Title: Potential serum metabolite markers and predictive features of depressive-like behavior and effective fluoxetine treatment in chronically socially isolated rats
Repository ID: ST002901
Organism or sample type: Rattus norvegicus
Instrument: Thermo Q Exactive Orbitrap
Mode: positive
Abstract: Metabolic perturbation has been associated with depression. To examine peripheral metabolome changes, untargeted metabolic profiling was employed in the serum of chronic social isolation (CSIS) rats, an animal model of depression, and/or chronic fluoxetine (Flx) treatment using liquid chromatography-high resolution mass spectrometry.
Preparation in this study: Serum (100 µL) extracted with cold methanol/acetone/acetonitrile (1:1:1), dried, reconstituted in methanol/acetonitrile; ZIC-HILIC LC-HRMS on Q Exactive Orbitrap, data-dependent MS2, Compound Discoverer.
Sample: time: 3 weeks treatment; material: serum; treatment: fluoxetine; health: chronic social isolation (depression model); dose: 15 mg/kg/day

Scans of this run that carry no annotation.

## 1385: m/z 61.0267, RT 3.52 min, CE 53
{"mz": [61.0401],
 "ab": [10000]}

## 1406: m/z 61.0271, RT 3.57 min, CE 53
{"mz": [61.0401],
 "ab": [10000]}

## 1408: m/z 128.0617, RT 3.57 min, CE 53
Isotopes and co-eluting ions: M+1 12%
{"mz": [128.0623, 78.0467, 102.0467, 55.0548, 55.9599],
 "ab": [10000, 883, 853, 754, 718]}

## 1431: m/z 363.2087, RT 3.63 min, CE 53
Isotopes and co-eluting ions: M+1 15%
{"mz": [363.2103, 263.1225, 144.0815, 116.0529, 245.1114, 91.9514, 105.0700, 171.0936, 345.1984, 303.7534, 91.0542, 104.0643, 199.2080, 63.9479],
 "ab": [10000, 1770, 1545, 1409, 1404, 1267, 1050, 812, 804, 731, 680, 653, 645, 523]}

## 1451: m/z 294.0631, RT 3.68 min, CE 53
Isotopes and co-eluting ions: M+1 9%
{"mz": [135.8678, 221.6136, 199.7263, 129.6806, 193.8078, 57.0555],
 "ab": [10000, 9858, 9175, 9165, 9033, 7788]}

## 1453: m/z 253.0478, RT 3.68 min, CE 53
{"mz": [91.9502, 182.6754, 79.5920, 226.4845, 61.8725, 77.1123, 52.6985],
 "ab": [10000, 9849, 9038, 8975, 8438, 8394, 7119]}

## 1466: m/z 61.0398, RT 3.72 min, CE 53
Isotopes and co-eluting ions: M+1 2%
{"mz": [61.0401],
 "ab": [10000]}

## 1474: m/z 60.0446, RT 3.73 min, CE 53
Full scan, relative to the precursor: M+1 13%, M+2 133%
{"mz": [60.0448, 53.9152, 54.5234, 53.9124, 51.9827],
 "ab": [10000, 151, 138, 133, 132]}

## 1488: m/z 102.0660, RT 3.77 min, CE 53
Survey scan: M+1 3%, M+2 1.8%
{"mz": [61.0401],
 "ab": [10000]}

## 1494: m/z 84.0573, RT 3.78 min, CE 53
{"mz": [56.0499, 75.3909, 68.7800, 75.3266],
 "ab": [10000, 2799, 2777, 2709]}

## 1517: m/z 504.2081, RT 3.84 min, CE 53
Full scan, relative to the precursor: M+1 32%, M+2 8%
{"mz": [222.1146, 221.1110, 90.0374, 71.9904, 105.0702, 164.0535, 331.1801, 434.2417, 328.3900, 110.1082],
 "ab": [10000, 9043, 5747, 3745, 2393, 2239, 2234, 2129, 2104, 1761]}

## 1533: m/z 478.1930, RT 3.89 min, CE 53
{"mz": [221.1116, 222.1151, 71.9905, 90.0378, 73.0109, 64.9613, 82.0984, 68.8948, 70.0591],
 "ab": [10000, 5552, 4028, 3518, 1733, 1565, 1484, 1316, 1239]}

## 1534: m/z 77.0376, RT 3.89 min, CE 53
{"mz": [72.3806, 59.1612, 52.2511],
 "ab": [10000, 9019, 8130]}

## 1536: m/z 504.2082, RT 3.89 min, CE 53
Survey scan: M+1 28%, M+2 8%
{"mz": [221.1114, 223.1082, 222.1146, 90.0374, 120.0813, 485.0308, 73.9863, 91.9486, 91.9532, 281.7820, 176.9050, 114.9273, 198.0791],
 "ab": [10000, 5576, 3071, 2800, 1893, 1843, 1674, 1628, 1550, 1437, 1373, 1231, 1221]}

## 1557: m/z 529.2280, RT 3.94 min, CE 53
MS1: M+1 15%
{"mz": [112.9004, 475.7001, 190.1069, 173.1168, 127.1332, 89.0307, 64.0085],
 "ab": [10000, 9067, 8560, 7905, 7666, 6738, 6284]}

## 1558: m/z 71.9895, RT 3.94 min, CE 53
{"mz": [55.0547, 57.0578, 71.9904, 70.4491, 59.4076, 51.4528],
 "ab": [10000, 5487, 1432, 1338, 1215, 1094]}

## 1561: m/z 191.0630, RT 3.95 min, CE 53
{"mz": [114.7931, 62.1556, 77.4556, 56.1556],
 "ab": [10000, 9507, 9473, 8867]}

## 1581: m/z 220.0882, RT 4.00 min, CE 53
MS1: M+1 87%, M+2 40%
{"mz": [220.0893, 125.0156, 128.0624, 163.0313, 90.0375, 149.0157, 71.9905, 153.0703, 115.0545, 141.0704, 152.0266, 152.0623, 164.0532, 105.0702, 103.0545, 145.0650, 79.0544, 157.0892, 73.0109, 120.0811, 155.0610, 154.0780, 155.0858, 156.0938, 147.0923, 106.0657, 95.0495, 89.0388, 62.0063, 127.0546, 91.0544, 130.0656, 189.0471, 58.0655, 162.0231, 98.9999],
 "ab": [10000, 4880, 4395, 3513, 3420, 3096, 2664, 2194, 1938, 1837, 1395, 1362, 1287, 1143, 1030, 972, 832, 831, 815, 806, 779, 776, 751, 689, 651, 635, 602, 585, 577, 471, 468, 448, 447, 386, 345, 341]}

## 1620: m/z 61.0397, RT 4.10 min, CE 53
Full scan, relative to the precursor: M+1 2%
{"mz": [61.0401],
 "ab": [10000]}

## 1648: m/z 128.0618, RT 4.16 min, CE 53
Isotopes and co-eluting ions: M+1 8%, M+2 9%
{"mz": [128.0624, 102.0468, 78.0469, 82.0655, 91.9491, 90.0423],
 "ab": [10000, 1631, 667, 619, 577, 523]}

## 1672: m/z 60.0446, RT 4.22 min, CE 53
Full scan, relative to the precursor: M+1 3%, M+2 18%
{"mz": [60.0448, 51.1898],
 "ab": [10000, 110]}

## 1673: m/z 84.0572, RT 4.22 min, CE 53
{"mz": [56.0499, 52.0389],
 "ab": [10000, 1830]}

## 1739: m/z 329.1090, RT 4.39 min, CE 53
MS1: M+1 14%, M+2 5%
{"mz": [329.1118, 123.0797, 110.0716, 55.0421, 82.0528, 81.0449, 69.0451, 54.0343, 91.9488, 253.1146, 122.0716, 225.1062],
 "ab": [10000, 5410, 5327, 5239, 3926, 3660, 2930, 2585, 2351, 1984, 1868, 1746]}

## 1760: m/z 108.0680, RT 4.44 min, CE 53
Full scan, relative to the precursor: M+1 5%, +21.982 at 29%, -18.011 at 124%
{"mz": [80.0951, 101.2392, 92.0647, 57.8355, 65.3316, 72.9810, 63.7326],
 "ab": [10000, 9458, 9375, 9282, 7363, 7148, 7070]}

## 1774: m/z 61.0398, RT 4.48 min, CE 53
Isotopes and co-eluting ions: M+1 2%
{"mz": [61.0401],
 "ab": [10000]}

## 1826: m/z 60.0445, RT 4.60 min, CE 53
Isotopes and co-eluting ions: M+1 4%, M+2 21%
{"mz": [60.0448, 60.0812],
 "ab": [10000, 3096]}

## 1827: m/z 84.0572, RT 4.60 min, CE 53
{"mz": [56.0499, 79.9965, 79.0599],
 "ab": [10000, 2001, 1945]}

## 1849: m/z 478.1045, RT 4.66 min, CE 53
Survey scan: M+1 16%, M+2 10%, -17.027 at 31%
{"mz": [134.0602, 91.9517, 106.0656, 231.1288, 225.2354, 259.2929, 55.9782, 68.9685],
 "ab": [10000, 4622, 2021, 1891, 1844, 1785, 1571, 1447]}

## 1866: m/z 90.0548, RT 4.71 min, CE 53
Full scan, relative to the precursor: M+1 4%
{"mz": [72.0810],
 "ab": [10000]}

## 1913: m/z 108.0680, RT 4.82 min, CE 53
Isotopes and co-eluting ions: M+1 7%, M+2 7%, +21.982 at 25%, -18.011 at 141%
{"mz": [90.3192, 92.4581, 70.9669, 73.2377, 63.2450],
 "ab": [10000, 8970, 8184, 7896, 7515]}

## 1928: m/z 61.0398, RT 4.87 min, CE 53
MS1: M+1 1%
{"mz": [61.0401],
 "ab": [10000]}

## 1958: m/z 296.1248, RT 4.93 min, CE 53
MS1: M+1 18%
{"mz": [91.9481, 149.2719, 118.5422, 288.8263, 262.5303, 264.8990, 66.5284, 50.1186, 54.7756, 62.1371],
 "ab": [10000, 6968, 6484, 6426, 6304, 6143, 5503, 5449, 5332, 4771]}

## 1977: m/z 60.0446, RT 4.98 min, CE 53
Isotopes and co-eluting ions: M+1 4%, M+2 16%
{"mz": [60.0448, 60.0812],
 "ab": [10000, 2808]}

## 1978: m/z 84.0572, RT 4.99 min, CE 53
{"mz": [56.0499, 73.4486, 62.2919],
 "ab": [10000, 2272, 2163]}

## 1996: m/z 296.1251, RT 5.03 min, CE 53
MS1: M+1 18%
{"mz": [132.7757, 134.2377, 204.4210, 148.3919, 214.3435, 79.8146, 51.8885, 58.5058, 57.0630, 50.6401],
 "ab": [10000, 7939, 7642, 6870, 6626, 6582, 6206, 6079, 5894, 5645]}

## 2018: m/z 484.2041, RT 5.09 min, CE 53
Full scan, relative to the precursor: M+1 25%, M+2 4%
{"mz": [84.0449, 373.0257, 130.0510, 371.9008, 55.9776],
 "ab": [10000, 4543, 4517, 4360, 3896]}

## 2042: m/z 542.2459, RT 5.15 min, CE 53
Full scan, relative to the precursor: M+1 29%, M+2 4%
{"mz": [82.0654, 156.9368, 109.8007, 114.7880, 231.6880, 154.3365, 91.7765, 56.9894, 53.2781, 63.6014],
 "ab": [10000, 4045, 3535, 3440, 3240, 3235, 2949, 2756, 2593, 2468]}

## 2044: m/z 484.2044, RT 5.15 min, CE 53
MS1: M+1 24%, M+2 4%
{"mz": [84.0447, 385.6729, 186.9878, 76.0458],
 "ab": [10000, 9175, 8418, 7466]}

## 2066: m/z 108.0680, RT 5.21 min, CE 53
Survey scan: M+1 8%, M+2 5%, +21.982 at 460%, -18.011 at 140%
{"mz": [91.9512, 79.3637, 73.0237, 63.8206, 59.7160, 91.0263],
 "ab": [10000, 8975, 8965, 8374, 7812, 7568]}

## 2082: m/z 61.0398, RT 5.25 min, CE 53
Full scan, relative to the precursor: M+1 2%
{"mz": [61.0401],
 "ab": [10000]}
